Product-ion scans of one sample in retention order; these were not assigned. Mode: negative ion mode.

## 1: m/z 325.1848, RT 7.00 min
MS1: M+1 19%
mz:325.1996 intensity:14
mz:325.1857 intensity:100

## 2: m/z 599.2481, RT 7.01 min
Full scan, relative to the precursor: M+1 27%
mz:424.1854 intensity:42
mz:423.1774 intensity:63
mz:321.0221 intensity:44
mz:303.0163 intensity:100
mz:204.9814 intensity:83

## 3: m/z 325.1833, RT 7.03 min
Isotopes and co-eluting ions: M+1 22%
mz:325.1852 intensity:100
mz:183.0039 intensity:12

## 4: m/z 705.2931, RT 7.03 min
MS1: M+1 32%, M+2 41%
mz:705.2930 intensity:100
mz:687.2797 intensity:26
mz:661.2165 intensity:20
mz:126.9048 intensity:38
mz:116.9268 intensity:19

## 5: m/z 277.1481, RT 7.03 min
mz:277.1471 intensity:100

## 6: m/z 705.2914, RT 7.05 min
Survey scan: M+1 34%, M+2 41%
mz:705.2927 intensity:100
mz:688.2805 intensity:10
mz:687.2759 intensity:16
mz:466.9745 intensity:10
mz:126.9045 intensity:15

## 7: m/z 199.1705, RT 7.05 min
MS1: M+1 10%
mz:199.1687 intensity:100

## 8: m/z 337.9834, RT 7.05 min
mz:114.9283 intensity:100

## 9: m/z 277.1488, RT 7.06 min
mz:277.1494 intensity:100

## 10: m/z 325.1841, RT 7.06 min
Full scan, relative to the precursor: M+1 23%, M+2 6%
mz:325.1853 intensity:100

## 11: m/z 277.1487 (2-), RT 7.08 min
mz:458.3360 intensity:5
mz:457.3359 intensity:14
mz:279.1458 intensity:3
mz:277.1483 intensity:100

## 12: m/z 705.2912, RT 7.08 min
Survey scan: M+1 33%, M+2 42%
mz:705.2911 intensity:100
mz:662.2223 intensity:19
mz:253.0938 intensity:23
mz:126.9047 intensity:36

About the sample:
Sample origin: Asparagopsis taxiformis
Mass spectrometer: Bruker timsTOF
Preparation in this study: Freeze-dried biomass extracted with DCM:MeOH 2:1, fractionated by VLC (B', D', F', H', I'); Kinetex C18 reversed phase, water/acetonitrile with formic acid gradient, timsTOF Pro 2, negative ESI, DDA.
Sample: sampling year: 2021; time: Fall; material: gametophyte thalli; chromatography: Reversed phase; Phenomenex Kinetex C18 (50 x 2.1mm,1.7um)
Study: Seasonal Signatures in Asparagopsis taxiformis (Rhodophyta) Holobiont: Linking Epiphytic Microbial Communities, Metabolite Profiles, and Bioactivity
